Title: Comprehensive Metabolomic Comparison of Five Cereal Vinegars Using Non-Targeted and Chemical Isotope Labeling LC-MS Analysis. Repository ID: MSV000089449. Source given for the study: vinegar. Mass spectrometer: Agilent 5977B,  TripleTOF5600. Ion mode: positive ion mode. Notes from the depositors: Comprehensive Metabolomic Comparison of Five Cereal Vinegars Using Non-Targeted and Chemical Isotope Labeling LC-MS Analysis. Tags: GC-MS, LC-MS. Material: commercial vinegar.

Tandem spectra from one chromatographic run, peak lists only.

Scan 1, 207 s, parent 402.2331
72.084:31%;86.098:16%;124.077:14%;127.084:24%;141.101:34%;169.097:27%;186.122:100%;189.125:12%;209.001:10%;209.136:8%;214.120:38%;237.139:10%;244.125:9%;298.174:10%;309.178:10%;315.041:29%;327.201:19%;361.052:11%

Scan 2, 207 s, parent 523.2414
70.068:14%;136.074:16%;137.075:25%;144.107:13%;146.082:11%;197.125:12%;197.139:13%;249.060:19%;261.109:11%;261.124:39%;262.127:70%;263.059:15%;263.124:100%;279.134:38%;283.061:15%;299.068:16%;514.198:14%;523.240:56%

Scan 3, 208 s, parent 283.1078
70.063:17%;74.005:17%;79.056:9%;84.084:12%;91.059:12%;120.078:14%;124.043:14%;130.063:48%;133.075:22%;134.098:100%;137.074:15%;138.049:19%;157.064:12%;191.080:18%;212.088:23%;219.115:62%;237.123:44%;265.117:16%

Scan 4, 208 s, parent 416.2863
70.067:11%;84.045:4%;88.040:2%;98.097:4%;116.073:16%;144.102:100%;183.144:3%;183.153:3%;184.154:2%;212.149:3%;227.103:11%;236.131:4%;268.173:2%;273.144:36%;301.142:18%

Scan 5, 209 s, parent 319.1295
70.067:38%;107.050:26%;119.048:11%;125.066:9%;133.051:11%;139.087:15%;146.058:26%;147.041:13%;148.074:73%;182.084:10%;186.093:9%;194.080:95%;212.078:15%;216.100:12%;224.127:10%;255.139:13%;273.122:100%;319.130:45%

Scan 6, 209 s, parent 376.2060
58.069:10%;72.084:18%;86.099:29%;132.064:71%;147.044:14%;161.075:12%;167.082:19%;173.127:26%;175.111:13%;185.128:20%;216.108:12%;231.134:100%;259.121:18%;268.104:10%;330.146:38%;358.100:18%;358.143:12%;376.209:34%

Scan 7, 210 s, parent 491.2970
72.083:24%;132.099:5%;144.100:8%;169.129:4%;172.094:5%;197.130:17%;226.106:19%;227.115:8%;231.170:100%;233.141:5%;245.111:6%;255.097:3%;261.128:18%;297.143:4%;349.158:4%;399.155:14%;473.154:4%;473.184:3%

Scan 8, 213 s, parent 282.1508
69.070:21%;96.045:59%;97.044:10%;121.083:15%;122.085:8%;131.049:21%;137.074:11%;144.079:8%;149.125:9%;162.097:22%;182.084:13%;190.119:13%;206.082:23%;208.094:10%;222.117:10%;236.098:25%;264.129:27%;282.154:100%

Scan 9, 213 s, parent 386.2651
55.058:8%;72.082:67%;86.097:4%;122.060:4%;132.103:12%;152.076:5%;156.100:5%;185.161:5%;192.097:3%;208.102:2%;231.142:3%;231.170:100%;235.117:2%;236.127:14%;254.142:9%;340.152:3%;350.115:3%

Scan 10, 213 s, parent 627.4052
70.067:6%;72.083:5%;161.107:2%;169.133:28%;197.130:24%;204.073:3%;213.121:3%;217.157:8%;314.209:100%;326.142:3%;583.207:7%

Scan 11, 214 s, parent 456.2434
70.067:36%;72.082:61%;86.099:33%;101.069:34%;116.069:25%;130.053:73%;147.076:39%;171.107:40%;183.114:23%;197.132:42%;225.122:23%;226.114:71%;227.107:35%;246.131:29%;246.150:24%;301.136:41%;393.102:27%;456.246:100%

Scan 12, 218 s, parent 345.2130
55.058:8%;72.083:100%;75.056:7%;86.098:79%;129.102:46%;143.118:44%;157.092:13%;157.100:12%;171.112:32%;175.108:33%;189.124:13%;201.120:5%;225.156:12%;228.136:4%;229.097:7%;242.184:5%;270.177:19%;301.155:8%

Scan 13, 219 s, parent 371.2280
70.068:10%;73.048:38%;86.098:12%;116.072:12%;149.045:6%;157.133:21%;178.962:7%;185.130:15%;187.107:13%;205.014:7%;206.990:7%;248.985:14%;250.968:41%;265.023:14%;266.996:100%;279.133:6%;281.054:17%;355.072:34%

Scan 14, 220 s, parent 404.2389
69.074:6%;70.066:3%;76.041:3%;86.096:12%;98.095:6%;132.049:4%;144.102:100%;145.073:3%;188.126:4%;202.124:2%;203.147:3%;214.116:5%;234.107:3%;257.183:21%;285.172:5%;386.179:3%;386.233:3%;404.240:6%

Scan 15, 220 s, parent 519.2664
86.061:11%;86.098:22%;132.066:35%;142.049:5%;148.059:9%;159.073:8%;159.083:7%;197.132:5%;213.159:5%;231.134:100%;259.110:5%;259.131:65%;261.144:82%;281.055:21%;372.204:34%;381.126:5%;483.206:7%;519.262:43%

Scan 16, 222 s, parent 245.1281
143.059:11%;144.069:8%;145.075:5%;148.039:4%;156.069:6%;169.073:4%;170.087:3%;171.092:37%;172.099:30%;173.105:20%;177.068:2%;185.106:14%;189.067:3%;199.121:8%;201.066:7%;202.076:5%;228.100:3%;245.128:100%

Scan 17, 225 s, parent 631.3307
129.064:4%;144.097:8%;210.113:100%;211.116:41%;212.117:35%;213.124:6%;232.096:3%;287.105:5%;358.195:5%;409.095:6%;420.202:14%;421.198:9%;422.160:6%;422.216:7%;422.244:9%;441.208:4%;469.158:5%;575.116:3%

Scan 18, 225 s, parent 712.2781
199.109:18%;210.110:97%;227.089:16%;227.104:10%;228.100:13%;293.082:11%;294.147:43%;309.094:12%;329.164:12%;356.146:45%;357.142:39%;380.126:22%;419.200:32%;426.015:14%;468.176:19%;484.099:20%;597.189:11%;597.234:100%

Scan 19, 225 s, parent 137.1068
51.027:5%;53.042:35%;54.037:9%;55.058:42%;68.052:12%;69.072:17%;70.067:12%;77.041:9%;80.051:60%;81.058:14%;94.066:20%;96.082:25%;97.077:5%;107.062:5%;121.077:32%;122.084:23%;135.091:23%;137.107:100%

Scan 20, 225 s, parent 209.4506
55.022:7%;55.057:3%;68.053:11%;69.071:7%;73.029:4%;73.066:4%;78.038:6%;81.034:3%;91.055:3%;96.045:100%;97.064:3%;107.057:6%;163.085:13%

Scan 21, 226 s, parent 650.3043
188.108:8%;210.117:11%;232.094:100%;441.198:52%;460.128:5%;632.203:3%;632.271:3%;650.308:27%

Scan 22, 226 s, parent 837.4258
210.111:100%;419.215:62%;628.277:3%;628.290:5%;628.314:19%;628.349:11%

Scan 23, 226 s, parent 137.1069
53.042:31%;54.037:9%;55.058:42%;68.052:13%;69.072:18%;70.068:11%;77.040:8%;80.051:61%;81.058:15%;94.066:19%;95.061:6%;96.082:25%;97.077:5%;107.061:6%;121.077:32%;122.084:23%;135.093:20%;137.107:100%

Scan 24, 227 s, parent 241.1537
54.042:3%;70.067:100%;144.101:39%;166.050:10%;167.054:12%;212.989:2%

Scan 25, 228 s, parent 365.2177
130.068:8%;134.093:5%;149.105:4%;151.036:4%;151.127:5%;155.067:6%;156.083:4%;163.119:15%;164.132:4%;184.077:5%;191.114:6%;244.144:9%;256.091:2%;262.189:100%;319.132:4%;319.225:4%;347.173:4%;365.218:43%

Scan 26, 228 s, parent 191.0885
55.021:19%;55.057:25%;57.072:4%;73.030:54%;73.065:25%;78.037:2%;91.053:9%;101.023:100%;116.059:6%;128.045:16%;131.066:5%;146.060:11%;146.067:8%;148.068:6%;163.089:7%;173.111:7%;175.091:17%

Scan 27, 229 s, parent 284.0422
79.983:8%;91.052:7%;117.996:62%;134.060:16%;136.068:19%;137.075:7%;148.009:52%;166.018:8%;191.996:100%;196.081:12%;199.088:13%;210.078:25%;213.096:7%;236.106:8%;237.112:8%;238.119:10%;266.143:24%;268.100:12%

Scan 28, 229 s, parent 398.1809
101.023:3%;123.044:8%;151.039:3%;152.057:5%;162.053:5%;167.070:100%;169.064:4%;181.993:5%;191.080:6%;197.072:5%;198.070:4%;208.060:7%;209.123:4%;273.119:5%;301.110:3%;313.114:13%;333.131:13%;345.134:15%

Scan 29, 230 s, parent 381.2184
72.084:100%;73.084:27%;131.002:20%;136.072:33%;137.086:12%;148.047:19%;162.100:24%;171.149:88%;172.150:76%;182.082:14%;189.101:12%;197.126:13%;199.141:24%;200.144:18%;243.050:16%;282.092:14%;335.096:25%;381.218:74%

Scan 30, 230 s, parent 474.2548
86.098:46%;129.100:85%;157.099:43%;157.134:94%;173.124:20%;185.126:54%;233.112:29%;242.148:100%;263.133:21%;266.141:21%;276.098:17%;290.126:32%;313.200:22%;313.225:81%;338.085:16%;338.105:36%;341.233:48%;456.242:31%

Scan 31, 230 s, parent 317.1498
87.043:2%;115.057:2%;129.067:2%;144.078:6%;170.057:3%;172.082:3%;173.130:2%;174.131:3%;188.066:4%;190.084:10%;214.068:4%;229.094:17%;230.100:7%;230.111:6%;231.109:46%;281.098:3%;299.087:2%;317.150:100%

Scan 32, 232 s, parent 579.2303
70.069:10%;84.048:8%;130.049:12%;148.058:100%;197.127:80%;225.130:12%;263.133:20%;287.115:7%;311.071:15%;339.080:8%;339.115:8%;354.155:25%;372.178:94%;383.105:17%;533.221:8%;535.198:18%;543.225:18%;561.208:8%

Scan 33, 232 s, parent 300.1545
56.053:5%;69.072:12%;70.067:9%;76.040:3%;84.046:54%;86.098:63%;116.070:8%;129.066:30%;141.068:3%;145.025:4%;157.134:7%;169.131:10%;197.129:100%;214.111:3%;215.078:2%;225.125:11%;241.090:4%;254.126:2%

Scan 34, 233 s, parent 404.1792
70.066:5%;72.082:3%;116.047:2%;124.111:4%;134.060:3%;141.136:3%;144.046:9%;154.073:4%;162.055:98%;169.131:13%;174.121:2%;197.127:100%;208.058:78%;360.100:8%

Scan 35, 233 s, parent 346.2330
69.073:10%;72.084:4%;85.046:4%;86.098:100%;116.073:9%;137.060:4%;144.105:8%;149.043:10%;169.097:5%;187.113:4%;199.182:84%;200.088:6%;215.138:15%;216.117:4%;227.173:23%;233.139:5%;233.147:14%;328.140:6%

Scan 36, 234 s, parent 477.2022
84.962:11%;146.069:3%;177.010:3%;197.123:3%;233.155:4%;235.064:8%;235.079:20%;235.121:3%;253.088:10%;281.080:100%;295.045:2%;299.091:16%;299.113:4%;341.104:4%;374.098:3%;431.168:4%;459.204:10%;477.203:19%

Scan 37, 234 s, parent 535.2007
70.068:19%;116.069:57%;135.040:20%;152.069:82%;247.119:18%;263.143:21%;281.090:18%;294.117:12%;295.117:18%;295.132:28%;338.089:21%;339.031:16%;339.101:37%;476.152:31%;517.170:16%;517.215:19%;517.243:13%;535.206:100%

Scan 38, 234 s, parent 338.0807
125.070:4%;126.002:6%;139.980:8%;152.985:5%;153.068:9%;153.997:6%;179.083:7%;197.131:4%;208.999:30%;225.076:7%;235.023:5%;240.983:4%;251.053:8%;253.065:100%;279.044:5%;283.044:10%;297.053:61%;320.138:5%

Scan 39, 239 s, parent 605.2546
129.066:22%;136.077:66%;195.076:30%;212.107:16%;222.091:27%;223.072:19%;223.110:35%;240.096:74%;279.133:27%;292.101:19%;309.118:72%;327.130:100%;444.178:82%;462.189:54%;472.169:37%;472.190:95%;490.208:18%;605.252:74%

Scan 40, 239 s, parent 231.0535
54.988:12%;71.954:10%;72.083:3%;77.039:3%;91.056:4%;98.976:100%;171.091:3%;186.098:4%;189.105:2%

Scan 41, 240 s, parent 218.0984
54.988:10%;55.057:12%;56.971:2%;71.954:6%;73.065:10%;97.063:4%;98.975:100%;99.046:2%;99.985:4%;122.059:3%;130.062:4%;148.080:5%;158.996:4%;171.033:11%;182.117:7%;183.101:4%;190.083:7%;200.130:12%

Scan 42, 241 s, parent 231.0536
54.988:10%;55.056:4%;56.968:4%;65.966:2%;71.955:12%;84.048:3%;91.058:6%;98.976:100%;130.067:7%;157.079:3%;170.073:2%;189.102:3%

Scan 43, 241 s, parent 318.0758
70.961:14%;72.085:5%;72.937:29%;86.097:5%;114.947:100%;116.931:6%;129.970:5%;129.978:5%;131.950:18%;132.957:21%;142.954:13%;142.979:23%;158.001:6%;158.937:32%;173.960:94%;185.999:37%;272.120:7%;300.118:6%

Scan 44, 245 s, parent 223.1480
73.050:12%;104.061:7%;116.062:6%;119.000:7%;131.047:9%;132.053:12%;133.015:12%;135.090:8%;149.062:6%;150.066:11%;162.969:11%;163.070:6%;164.984:11%;175.980:9%;191.002:93%;206.125:9%;207.032:100%;208.129:6%

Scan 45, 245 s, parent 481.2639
70.066:21%;98.064:9%;116.072:11%;126.056:10%;144.101:53%;182.083:5%;195.110:12%;203.143:5%;213.123:100%;222.162:5%;225.117:5%;241.149:15%;241.165:11%;269.143:12%;269.159:7%;310.177:99%;350.128:9%;463.173:29%

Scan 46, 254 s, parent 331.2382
70.068:4%;71.089:3%;74.061:3%;96.046:29%;116.069:8%;144.080:11%;156.067:3%;166.121:100%;168.071:3%;169.073:34%;182.078:3%;187.143:7%;188.138:5%;188.151:8%;198.086:8%;216.144:5%;241.099:3%;253.152:3%

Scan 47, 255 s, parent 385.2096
70.068:46%;72.082:34%;84.049:15%;86.100:27%;116.072:36%;136.070:17%;169.134:71%;173.093:100%;185.164:48%;197.119:9%;197.127:23%;199.107:14%;213.164:15%;225.145:10%;226.107:19%;227.102:14%;296.195:11%;339.149:15%

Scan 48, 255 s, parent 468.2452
70.066:30%;84.043:47%;86.095:57%;130.051:68%;147.077:87%;156.079:30%;181.092:37%;191.082:24%;209.087:25%;213.120:75%;243.121:35%;260.156:33%;260.167:44%;293.129:73%;422.153:35%;422.161:21%;450.202:51%;468.246:100%

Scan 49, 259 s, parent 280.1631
65.042:16%;107.067:14%;147.047:14%;148.062:13%;149.022:68%;150.025:100%;160.073:25%;162.085:9%;177.140:10%;186.098:12%;202.046:33%;205.139:17%;216.103:11%;216.121:31%;220.129:11%;234.126:11%;244.130:9%;262.134:10%

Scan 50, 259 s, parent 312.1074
70.029:3%;74.028:3%;84.079:3%;85.032:2%;94.040:5%;99.047:2%;116.034:3%;122.035:11%;127.053:2%;134.044:6%;134.054:3%;137.059:100%;150.093:2%;179.067:18%;198.069:3%;202.082:3%;224.090:3%;312.103:2%

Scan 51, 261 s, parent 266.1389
91.057:30%;103.055:23%;115.055:22%;118.066:21%;137.060:31%;146.057:40%;147.044:55%;149.059:26%;161.061:92%;162.055:36%;164.071:100%;165.055:27%;189.090:28%;193.049:47%;203.108:29%;220.133:49%;222.153:20%;266.142:76%

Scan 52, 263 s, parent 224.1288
74.045:9%;82.067:7%;93.063:10%;109.051:12%;110.060:75%;133.923:7%;136.078:16%;153.077:7%;161.952:8%;163.972:9%;165.986:13%;178.095:22%;178.115:14%;191.005:13%;191.999:92%;206.110:11%;208.032:100%;210.017:9%

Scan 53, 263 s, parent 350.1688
110.071:4%;146.057:3%;158.050:2%;180.062:18%;188.037:2%;192.093:9%;207.120:3%;226.117:3%;233.123:18%;253.148:3%;253.165:4%;261.119:8%;279.130:60%;304.162:2%;332.140:5%;332.158:7%;332.167:2%;350.169:100%

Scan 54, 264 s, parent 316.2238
55.058:16%;57.060:3%;72.083:100%;118.087:2%;171.149:56%;173.126:3%;199.144:18%;217.156:16%

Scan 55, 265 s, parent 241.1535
55.059:10%;56.057:10%;70.067:100%;91.050:15%;124.060:7%;137.022:15%;139.037:11%;140.061:15%;146.095:12%;170.080:8%;172.076:4%;177.035:17%;195.096:9%;197.083:20%;223.030:19%;223.105:5%;223.144:19%;241.152:5%

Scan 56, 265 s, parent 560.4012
55.060:4%;72.083:19%;86.098:9%;116.069:4%;171.150:94%;187.144:7%;199.143:100%;213.135:4%;217.136:4%;217.155:15%;225.123:7%;235.060:5%;243.130:5%;245.188:35%;316.222:78%;330.211:7%;440.260:5%;542.196:3%

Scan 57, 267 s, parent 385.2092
55.058:7%;69.073:3%;70.067:51%;72.083:64%;84.044:3%;86.097:11%;175.106:28%;183.116:33%;183.149:100%;185.160:4%;211.145:73%;213.157:11%;214.132:5%;282.175:6%;310.169:4%;310.183:4%;310.213:13%;349.191:4%

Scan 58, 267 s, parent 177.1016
53.041:29%;55.935:3%;56.966:25%;71.956:3%;72.938:27%;81.035:100%;82.982:13%;131.003:8%;133.079:4%;162.081:2%

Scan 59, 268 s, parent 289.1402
55.057:8%;56.055:6%;67.056:4%;69.074:7%;72.083:4%;84.045:18%;84.082:49%;86.098:26%;102.057:7%;128.107:16%;130.052:8%;130.087:100%;148.061:11%;159.063:7%;164.068:7%;186.101:5%;243.104:4%;261.117:8%

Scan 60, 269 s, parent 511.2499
84.046:44%;101.074:28%;129.068:34%;144.101:100%;156.080:44%;167.091:22%;195.072:28%;230.076:24%;240.096:97%;247.106:88%;254.145:50%;255.131:37%;267.131:29%;340.163:33%;351.136:25%;368.147:51%;368.169:58%;493.221:45%
